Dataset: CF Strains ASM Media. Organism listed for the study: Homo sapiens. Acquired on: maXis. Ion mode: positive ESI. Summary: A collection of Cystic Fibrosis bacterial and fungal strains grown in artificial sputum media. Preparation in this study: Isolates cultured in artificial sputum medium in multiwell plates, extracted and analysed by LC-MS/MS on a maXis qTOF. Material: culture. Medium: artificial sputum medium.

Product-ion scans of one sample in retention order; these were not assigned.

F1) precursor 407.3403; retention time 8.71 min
86.1071 55
96.0829 60
98.9847 83
110.0959 67
113.0311 62
124.1150 80
125.0026 62
143.0125 93
147.0003 57
150.1356 93
153.0702 68
172.0737 69
174.7910 68
181.0777 90
182.0846 150
184.0702 194
184.0941 57
185.0745 103
195.0934 62
202.1049 62
209.0821 76
219.1897 86
229.2017 60
247.2482 73
250.8936 71
261.1636 104
264.2700 116
265.2763 69
266.2672 112
274.1813 68
280.1780 72
360.3270 80
378.3186 71
388.3871 58
405.2972 82
407.3424 999

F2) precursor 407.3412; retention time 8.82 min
82.0645 57
87.0968 62
95.0705 43
100.0712 42
119.0826 67
120.0794 97
123.1162 55
125.0004 53
131.0070 57
140.9826 45
156.9883 48
158.0186 46
166.0775 41
182.0842 77
183.0884 71
184.0739 102
190.1882 45
195.0898 57
196.1000 58
217.9527 47
221.8673 46
245.0716 55
251.1521 58
257.2371 56
264.2683 109
264.3054 46
265.2730 45
286.9196 47
292.2924 51
295.1498 54
315.2755 42
338.2878 55
378.2997 45
404.2717 51
405.3435 42
407.3400 999

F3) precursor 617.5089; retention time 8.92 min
112.0485 172
135.1210 155
171.0687 133
183.0600 126
189.0849 179
203.0953 131
221.2163 174
232.1393 121
232.9882 128
253.0520 138
255.8583 138
260.1635 189
262.1702 116
263.1528 150
276.1566 116
290.2111 225
311.2819 150
313.2737 123
331.9703 162
340.2867 119
341.3032 167
364.2355 131
380.2390 145
413.9774 121
457.3639 116
465.4425 157
472.3382 162
501.3888 145
524.7105 116
540.0049 203
543.6245 131
558.0068 126
571.3753 160
615.4577 285
615.5724 208
617.5107 999

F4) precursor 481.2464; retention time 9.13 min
76.9200 101
84.0918 89
107.0882 128
121.0865 95
125.0980 95
151.1065 115
175.1460 113
179.0691 91
184.0806 113
202.1162 105
206.2119 122
209.0792 115
213.1313 118
237.0410 105
237.0961 122
237.1879 107
291.1266 95
295.2007 113
313.2594 91
324.1823 134
327.3036 103
339.2240 118
343.1454 91
363.3330 126
383.3694 120
399.1794 115
419.3305 158
423.2091 120
425.1858 91
443.3126 93
444.1920 115
461.3643 97
478.4100 99
479.3452 138
479.3791 95
481.2460 999

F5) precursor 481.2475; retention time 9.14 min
95.0859 91
97.1008 74
107.0821 94
118.9805 77
125.0936 87
137.1336 119
142.0263 85
143.0316 78
155.0094 75
161.0817 113
183.9944 74
184.1320 82
206.0208 71
213.1285 66
216.0755 113
226.2590 77
238.1135 97
259.1534 102
264.0500 105
275.0799 150
310.1396 93
322.1884 97
324.2075 69
326.2822 115
349.1443 85
353.1038 72
353.2756 84
371.2380 72
397.3310 97
403.3527 77
406.2082 80
425.1819 189
426.1901 172
437.3188 96
439.3206 71
481.2464 999

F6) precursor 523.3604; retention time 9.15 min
121.1040 118
127.9309 152
155.0105 148
166.0979 124
179.8841 114
205.1201 124
211.0900 116
237.1023 114
260.1560 95
267.1438 95
269.2500 102
275.0807 110
276.0806 134
309.1611 93
310.3042 104
326.2940 118
352.2339 99
366.2452 93
375.3668 95
381.3018 122
387.2834 114
402.3393 97
409.2145 100
425.1908 102
444.1880 136
476.5121 99
480.9920 126
481.2460 999
482.2552 335
482.2957 122
482.3837 95
483.2791 106
483.4146 124
521.3503 195
521.3909 114
523.3632 363

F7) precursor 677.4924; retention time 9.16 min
108.0903 145
111.1141 136
115.0734 95
117.0897 277
151.1432 93
175.1291 202
203.1293 97
206.0921 98
233.1818 95
264.2729 116
265.9300 95
266.2510 89
291.2100 89
292.2981 86
309.2336 114
313.2777 95
316.1653 107
319.2217 89
346.3271 100
351.2622 113
353.2644 91
381.3020 102
382.2806 91
387.2442 95
411.3848 154
447.1339 95
483.3491 102
535.4600 107
536.4722 98
537.4872 295
577.5176 184
607.3889 323
631.4894 91
663.4526 999
664.4625 266
664.5659 89

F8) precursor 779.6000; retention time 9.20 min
184.0728 210
197.9603 40
381.2951 166
421.2932 999
422.2960 264
423.3005 45

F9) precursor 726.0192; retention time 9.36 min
117.0914 77
118.0976 73
144.0795 109
157.1077 93
164.0063 127
184.0724 168
186.1252 259
206.9091 79
215.1423 161
233.1773 140
244.1661 88
258.1431 79
270.7035 91
278.1355 70
298.9697 76
313.2719 71
328.7510 71
442.2169 79
482.3706 71
551.5051 86
552.5062 115
581.5322 107
589.5144 199
607.3960 72
607.9894 73
628.5325 93
657.5027 78
663.4506 204
684.9980 73
685.3414 86
685.4342 999
685.5663 71
686.4374 546
687.4359 103
722.7822 71
723.5972 83

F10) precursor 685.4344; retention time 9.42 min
95.0839 67
115.0776 81
117.0928 80
138.0546 62
168.0608 64
181.1606 60
183.2148 57
184.0725 59
188.1102 72
198.0196 56
199.1557 69
200.1231 58
217.1607 72
218.0786 58
241.1597 55
250.0881 58
253.2827 68
261.1773 60
263.1300 67
282.2780 60
313.2699 55
314.9610 56
337.2753 57
339.2386 67
366.2221 62
378.2798 57
389.2376 55
404.1592 62
497.3036 60
530.5455 66
553.3414 72
608.3976 60
609.3965 93
617.5175 57
683.4517 80
685.4337 999

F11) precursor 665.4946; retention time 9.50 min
124.0907 128
136.0579 102
144.1463 100
149.0561 114
166.1414 102
171.1649 92
184.0783 100
264.2672 536
266.3069 115
270.1836 117
282.2708 92
311.3028 99
313.2802 131
327.0751 123
331.2317 100
339.2863 100
353.2397 106
354.2214 140
383.1438 123
409.2569 145
439.1972 374
475.3150 119
495.0827 112
495.2658 836
496.2729 206
497.2695 168
498.3531 100
508.9705 102
551.3278 439
552.3312 240
553.2184 95
607.3937 246
608.3984 102
662.4816 125
663.4684 154
665.4961 999

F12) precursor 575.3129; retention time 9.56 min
116.0182 48
142.0514 54
153.1267 60
163.1089 55
184.1103 49
203.1774 49
209.1482 49
213.9301 49
218.1344 52
259.1725 48
278.1984 49
291.0775 90
299.1518 51
342.2513 62
347.1400 55
347.1696 119
361.1391 47
371.1575 55
386.9625 49
403.2032 221
403.2966 58
404.2000 94
404.2433 49
432.2619 49
441.2726 53
445.1891 78
456.8963 70
459.2594 83
460.3146 51
515.3309 133
515.4083 49
537.3089 999
538.3138 136
543.2725 90
544.2601 71
573.3763 55

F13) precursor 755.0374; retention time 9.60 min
97.0831 108
117.0940 199
125.0003 93
155.0094 100
157.1027 105
175.1342 199
184.0748 999
184.1011 130
186.1229 326
204.1539 128
215.1376 199
233.1744 215
240.1207 133
270.7100 102
273.0667 92
288.2037 113
291.2155 189
311.3064 112
339.2864 108
351.2683 116
353.2686 100
389.2614 102
436.2217 92
463.3478 93
489.4648 115
524.4009 93
581.3493 93
613.5703 110
669.9471 110
685.2010 98
738.6054 110
740.5851 102
751.5319 120
752.5009 208
753.5305 144

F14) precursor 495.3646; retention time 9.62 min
50.0695 115
82.9872 128
90.0261 113
95.0865 140
111.0826 98
121.1149 122
133.1016 126
147.0847 122
147.1161 130
172.1024 132
191.1844 107
198.1204 115
212.0532 94
221.1571 132
235.0773 113
255.1147 88
269.1880 92
293.2879 113
302.1609 94
323.1739 96
329.1656 107
331.1811 122
339.3229 88
347.2747 136
363.3445 86
373.3667 98
394.4120 90
451.3597 88
464.3581 92
480.4384 128
493.2273 100
493.2718 90
493.3338 105
493.4573 88
493.5058 115
495.3627 999

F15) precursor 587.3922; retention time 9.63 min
120.0780 129
132.1196 148
133.0878 116
146.0547 134
146.1076 125
155.1059 127
174.1556 152
187.1464 143
215.1618 164
224.9214 111
242.2883 307
244.0983 136
249.1153 118
264.2696 134
268.9011 132
276.1565 111
279.1243 129
286.1858 139
287.1888 116
288.1969 141
298.2792 125
304.8864 118
313.1012 114
319.1129 120
322.2704 152
333.2064 129
395.2731 114
397.2913 127
441.2287 132
472.2776 118
544.3940 132
553.3214 134
585.1942 136
585.4192 266
585.4845 311
587.3953 999

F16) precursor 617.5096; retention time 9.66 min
95.0859 200
105.9844 186
115.8787 153
206.9148 186
212.9805 159
240.2686 167
255.1496 178
259.8995 161
265.2691 156
267.9403 197
269.1456 189
271.1582 181
279.0711 150
279.1342 172
287.1854 192
293.1415 181
321.1651 167
330.2447 175
335.2203 172
357.1606 167
367.1968 189
399.2510 167
428.4228 170
455.9923 227
464.7737 156
475.9903 386
477.9894 186
494.0005 153
502.1011 194
540.0101 473
558.0129 285
596.4041 175
614.3927 170
615.4618 608
615.5699 591
617.5074 999

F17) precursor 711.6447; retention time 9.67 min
81.0716 61
120.9640 54
133.1016 56
154.0802 73
241.7993 60
243.1210 63
255.8836 54
280.2612 51
291.1539 52
318.0520 58
324.1501 60
339.2094 62
339.2973 56
340.3259 125
341.3032 63
367.3177 999
368.3193 310
369.3315 66
378.2588 61
390.3406 59
397.1883 54
495.2555 56
519.3602 56
551.3236 79
552.3300 95
572.2213 73
575.5103 52
577.5259 66
579.5915 52
588.5559 63
597.9001 63
607.3910 80
663.4520 62
664.4542 81
683.4641 54
684.5142 55

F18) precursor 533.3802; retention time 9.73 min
85.1047 99
97.1007 103
119.0824 67
165.0670 67
173.1157 96
181.0858 83
181.1045 106
185.1556 67
195.0952 93
222.1248 74
239.1390 72
251.0448 64
251.1243 174
253.1379 75
260.1592 88
270.3176 90
278.2846 86
282.2714 70
301.2941 72
303.6727 65
324.2825 75
339.2919 72
363.1718 70
367.3148 90
375.1817 82
400.2883 88
419.2309 65
420.2658 89
420.3310 77
459.3810 92
478.3839 70
515.3333 78
531.3407 89
531.3771 230
531.5773 67
533.3812 999

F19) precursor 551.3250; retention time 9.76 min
82.0644 50
90.0601 53
97.0988 53
109.0992 51
118.0932 48
121.1062 60
133.9447 57
142.9389 47
154.1222 53
157.1202 44
159.0698 46
177.1142 58
177.1618 50
181.1233 49
233.1035 46
250.2502 62
262.2507 51
264.2674 310
265.2770 76
269.2566 50
273.1653 47
278.2856 54
280.2614 99
282.2802 72
338.3279 46
347.3267 55
365.3633 47
381.3523 57
411.3822 67
418.2229 50
424.8058 53
485.3222 47
486.6763 44
533.3657 50
536.4921 46
551.3254 999

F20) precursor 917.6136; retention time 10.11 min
138.9365 116
184.0779 110
191.1871 128
203.1319 103
253.2669 118
259.1671 999
260.1695 480
291.2148 106
354.0940 106
415.1728 591
416.1771 120
461.3855 110
471.2420 457
471.2998 126
472.2452 122
496.3137 122
527.3051 561
528.3094 271
563.2266 211
564.2319 180
565.2570 151
581.2337 240
582.2439 192
582.2934 139
583.3537 207
619.2924 135
637.3032 244
638.2892 192
658.3333 114
675.3477 126
694.3549 114
731.4078 120
732.4102 124
769.5386 114
797.4135 108
914.8038 106

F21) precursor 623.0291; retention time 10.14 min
56.0055 127
97.1027 137
115.0840 256
117.0951 185
135.1212 145
184.9690 147
206.9747 145
231.0471 129
252.2713 161
255.1622 135
260.1622 119
264.2686 999
265.2737 191
282.2790 248
289.9431 113
343.1196 145
358.2658 123
367.2347 131
379.3206 119
393.9784 183
415.9676 258
455.9914 326
456.9896 175
457.9845 117
475.9993 302
477.9851 352
494.0030 129
497.0935 127
540.0071 328
543.9672 123
580.3572 221
606.6321 117
620.5940 159
621.3694 201
621.4883 177
623.0311 670

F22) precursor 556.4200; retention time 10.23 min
55.9252 154
89.0612 131
100.0786 154
101.0359 128
109.0992 144
123.1183 121
124.1125 298
125.1181 190
171.1000 135
176.0654 119
197.0726 158
219.1898 158
221.1395 126
234.1548 137
242.1407 319
247.1578 126
260.1677 128
264.2730 163
270.1413 160
274.1692 378
279.2772 137
283.2642 999
285.2384 147
308.2173 163
310.2552 124
340.3638 144
353.3280 121
353.3915 131
357.3148 137
457.3300 135
473.3498 133
501.3177 137
520.4301 121
552.6439 131
554.5559 140
556.4180 140

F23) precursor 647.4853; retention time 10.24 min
93.0731 95
227.1270 93
245.2209 92
250.2487 180
251.2529 92
252.2691 156
256.1382 120
262.2541 427
263.2547 241
264.2342 95
264.2694 999
265.1074 112
265.2711 142
282.2792 331
284.3033 92
293.2097 153
337.2720 102
337.3012 95
349.3561 107
365.2835 103
366.1996 97
371.2419 100
389.8265 97
530.3721 97
547.4766 105
549.4849 102
571.8555 124
597.6672 109
615.6107 102
619.7012 100
632.6375 102
644.4567 141
644.6043 117
645.4534 110
645.4907 231
647.4792 460

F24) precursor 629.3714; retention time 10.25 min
125.0937 98
149.0707 98
161.1373 101
173.1158 84
185.1368 126
207.9956 82
227.1989 84
244.1419 91
256.2591 87
264.2620 96
277.2081 100
289.1055 114
289.1968 92
315.2718 100
326.1684 121
338.3132 80
339.2902 103
346.2495 112
351.2540 92
352.2921 98
355.0751 85
356.2935 76
361.3127 87
390.1916 78
421.3018 92
453.7026 85
501.4423 78
555.4232 75
564.4592 75
584.4882 92
588.3923 78
590.4482 76
613.5606 78
626.4470 148
626.5688 75
629.3707 999

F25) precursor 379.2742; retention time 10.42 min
87.0449 78
93.0692 89
101.0212 112
115.8359 87
120.0933 108
124.9981 80
125.0959 102
128.0151 75
136.0464 89
169.0758 143
182.0847 303
183.0571 214
184.0604 77
185.0692 75
185.0990 87
193.0694 96
195.8217 98
196.0968 167
198.0953 89
198.9075 72
200.1149 99
206.0860 130
207.0880 179
207.1752 80
208.1068 95
211.0867 123
213.0712 129
219.0898 145
220.0972 74
221.1129 71
224.0950 71
233.1035 96
247.1422 80
252.1517 95
266.1571 84
379.2741 999

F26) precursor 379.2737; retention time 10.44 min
135.1136 107
140.0165 221
155.0614 115
169.0810 201
170.0804 90
172.0712 110
180.8826 106
181.0778 117
182.0608 115
182.0870 106
183.0869 76
184.0777 106
189.1587 102
194.0952 90
196.0609 117
196.1018 117
197.0670 88
207.0721 110
207.0955 194
208.0997 133
210.0894 92
211.0886 110
211.1308 86
212.0879 129
219.0985 76
220.0971 106
224.0994 72
234.1091 117
234.8884 119
261.1155 78
268.1259 72
321.1723 92
322.2169 162
337.1989 88
361.2772 115
379.2723 999

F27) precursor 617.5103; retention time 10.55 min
99.0833 656
135.0813 545
135.1205 504
144.0772 605
155.1010 717
225.0527 515
263.1560 515
264.2743 696
265.1268 555
267.2705 706
271.2271 575
273.2146 535
286.1792 666
313.2491 596
322.7846 565
341.3290 605
344.2955 686
346.2975 676
349.9508 525
354.0121 515
379.1893 686
393.9662 525
440.2336 596
470.3488 585
471.2800 596
475.9893 535
490.2833 656
501.3622 575
525.1023 596
540.0048 999
561.3652 515
574.3062 515
594.3962 827
615.5106 827
615.5502 525
615.5919 827

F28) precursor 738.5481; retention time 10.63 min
111.1141 32
120.9646 91
156.0358 37
157.1262 40
164.0103 181
164.0395 39
176.9925 34
184.0735 145
186.0766 33
214.1600 29
237.1453 31
259.2911 29
261.1574 40
303.2643 28
368.3521 30
384.2187 32
385.2051 34
387.0957 32
425.0886 29
446.2770 35
460.2424 36
514.4343 28
577.5129 57
599.5023 66
625.3951 32
644.5846 29
651.6949 30
672.7700 41
695.4760 29
698.6025 31
735.4598 63
735.6081 29
736.4459 70
736.5046 44
736.5642 32
738.5466 999

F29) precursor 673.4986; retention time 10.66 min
56.9271 107
98.9824 118
145.0810 105
150.0649 92
157.1211 105
161.1347 107
191.0937 110
240.2408 92
245.2227 123
259.2397 105
260.1623 88
263.1430 109
264.2682 99
265.2658 107
281.2037 86
312.2997 101
333.2073 97
334.2024 195
335.2178 226
337.2462 127
340.2976 112
369.2260 94
392.2493 109
447.3145 101
472.3423 97
533.3844 97
565.3514 88
576.5135 99
585.5456 90
634.3397 118
635.3815 88
658.5020 101
669.9161 182
671.3339 88
671.4822 913
673.4966 999

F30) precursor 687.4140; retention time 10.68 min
81.0770 91
95.0840 58
109.0981 69
111.1141 65
120.9662 81
133.1062 58
137.1359 101
163.0988 75
205.1144 64
219.2084 88
239.2406 88
264.2649 68
280.2646 59
313.2631 63
316.2607 64
320.2858 57
334.2462 69
349.2000 72
352.2153 57
361.0331 91
388.1914 74
391.3703 59
517.2332 59
538.5889 61
545.8607 66
549.4819 220
550.4844 139
589.5134 61
591.5449 69
617.4999 101
617.5297 68
624.9674 72
652.5290 79
685.4329 202
685.4868 127
687.4128 999

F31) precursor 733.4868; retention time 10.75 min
54.9720 122
87.0468 126
113.0968 124
115.0778 120
117.0888 109
124.0842 128
157.1228 210
177.1191 122
184.0736 999
206.1386 149
214.1573 147
233.1776 130
234.1672 130
235.1294 105
249.1339 105
249.1621 116
270.0141 114
273.2064 136
274.2047 109
293.2103 145
319.2234 122
391.2843 107
467.3062 118
469.2290 122
504.4028 120
545.3574 111
563.5249 157
580.5019 109
589.5204 188
590.5156 208
591.5274 283
593.5237 138
620.5482 109
730.4863 169
731.4744 159
731.6190 217

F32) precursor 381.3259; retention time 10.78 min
93.0636 156
97.0637 138
121.1041 160
125.0026 151
133.0995 91
143.0603 145
158.0861 480
159.0925 96
171.0952 236
172.1009 180
172.1209 131
185.1107 80
195.0992 98
199.1152 122
200.2022 87
204.0601 102
223.1543 142
242.0222 127
245.0312 96
252.1740 96
256.1257 125
280.1152 76
306.1202 98
308.3083 118
323.9860 87
338.3939 89
338.7268 93
339.7849 76
340.3201 96
341.3584 98
362.2762 145
366.1543 73
366.3788 111
370.1362 107
373.2634 82
381.3232 999

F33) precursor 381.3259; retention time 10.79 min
93.0677 85
141.0910 91
156.1424 45
157.8585 78
158.0972 100
159.0922 212
171.0895 164
172.0970 76
173.1052 55
185.1042 110
197.1115 107
200.1295 70
213.1358 87
228.1615 63
235.1595 69
255.1813 78
290.1878 60
311.2501 46
324.3683 84
340.3580 196
342.3541 82
343.2190 84
348.3607 78
353.1259 67
362.2879 66
371.1190 48
381.3242 999

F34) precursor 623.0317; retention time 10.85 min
97.0792 166
111.1161 172
194.1505 155
240.1884 169
247.1857 161
250.2543 201
252.2724 177
264.2662 999
265.2701 218
269.9092 158
281.9142 169
290.2048 185
313.2700 201
331.9484 158
331.9852 223
340.3622 190
349.2518 158
352.2338 158
369.3152 231
381.2977 182
393.9654 302
395.0241 158
406.2521 161
413.9731 161
415.9793 196
475.9955 201
477.9947 302
540.0020 449
541.0012 166
558.0157 207
567.5801 158
604.6064 172
620.3684 629
620.4479 196
620.6332 155
623.0279 585

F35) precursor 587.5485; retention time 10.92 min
124.1082 87
125.0714 78
151.1457 81
157.1201 78
157.9610 98
165.1590 95
178.0916 115
186.1253 100
203.8466 103
214.1134 80
229.0393 87
243.1365 87
251.1803 97
253.0741 107
276.2722 105
280.2632 112
283.3111 76
306.2555 80
311.2608 93
311.2888 85
313.3123 83
333.2499 98
341.2774 92
372.2229 76
384.3466 75
399.3980 76
425.3917 117
431.2747 81
505.3088 90
513.3480 80
524.3781 83
536.3491 83
546.3577 81
584.5120 109
585.4639 153
587.5480 999

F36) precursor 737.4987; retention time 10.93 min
86.0941 147
87.0448 175
89.0612 154
107.0882 190
120.9645 268
162.9718 137
164.0100 483
166.0210 147
166.1132 152
176.9950 139
184.0721 999
193.0856 137
204.1106 144
265.2520 170
284.0141 167
286.1790 137
305.1640 170
311.2993 195
315.1798 167
341.2406 147
396.3685 144
434.2603 177
502.3326 177
502.4841 157
524.5782 157
567.3286 170
576.5374 159
599.4971 157
616.5822 137
617.5183 210
623.3795 167
624.3936 134
649.4584 162
697.4801 331
734.6437 139
735.4505 347

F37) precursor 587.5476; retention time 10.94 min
100.0791 91
107.9663 117
157.1002 119
184.8852 93
193.0911 103
233.1792 91
235.1199 131
251.1707 99
265.2593 101
269.0510 127
269.2499 91
281.6906 103
282.2948 93
299.3065 125
311.0854 109
312.2224 131
347.2079 121
384.3508 103
409.7614 101
425.3997 125
427.4029 113
437.2729 107
461.9836 105
505.2818 101
521.4913 109
542.6050 121
542.6976 107
558.0118 129
567.5563 97
584.4349 99
584.6137 99
584.7329 107
585.4523 164
585.8823 121
586.0459 91
587.5427 999

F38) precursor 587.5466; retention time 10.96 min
93.0749 128
101.0778 89
110.1043 107
181.0884 135
268.3081 133
284.1213 194
307.0421 123
311.3028 89
333.1737 91
333.2063 140
342.2365 91
380.7506 101
385.2009 105
391.2679 112
402.1318 101
431.3490 110
431.4213 103
432.0098 123
460.3487 94
464.9407 153
469.3962 98
486.4874 151
499.3254 101
516.2977 85
528.4462 112
543.3647 96
544.3754 96
547.4360 85
561.3743 85
566.4109 105
566.5245 85
584.6052 94
585.4480 114
585.4802 203
585.5667 91
587.5466 999

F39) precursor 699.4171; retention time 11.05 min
95.0840 62
122.0948 66
133.0650 87
155.0664 64
184.0714 325
199.0982 61
229.1477 80
231.2015 77
247.2470 60
264.2688 101
286.1859 65
302.1507 56
317.1984 64
341.1971 67
369.2530 63
409.2669 72
421.3427 56
429.2710 60
489.3727 67
497.3378 57
550.4638 64
568.3290 57
605.5518 61
613.5940 57
616.5655 94
623.3767 93
629.4631 64
631.4796 86
643.5535 56
644.5443 70
645.3561 80
660.5281 65
695.5952 61
696.6096 69
696.6651 90
699.4137 999

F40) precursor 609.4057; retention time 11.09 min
101.0739 453
111.1161 462
149.1366 386
153.1661 411
158.9644 386
242.2817 369
243.2047 411
261.1251 504
265.2756 512
273.1816 537
276.2292 462
277.2212 361
281.2438 386
298.1110 403
312.2541 437
326.2185 479
330.1978 361
429.2955 487
433.3123 428
528.9673 605
553.3827 999
554.3834 437
570.5629 512
590.6169 462
592.5364 437
593.5336 445
594.4929 445
606.3676 361
606.4426 361
606.5638 638
607.3218 487
607.3745 655
607.4575 378
607.5624 453
607.5948 445
609.4126 411
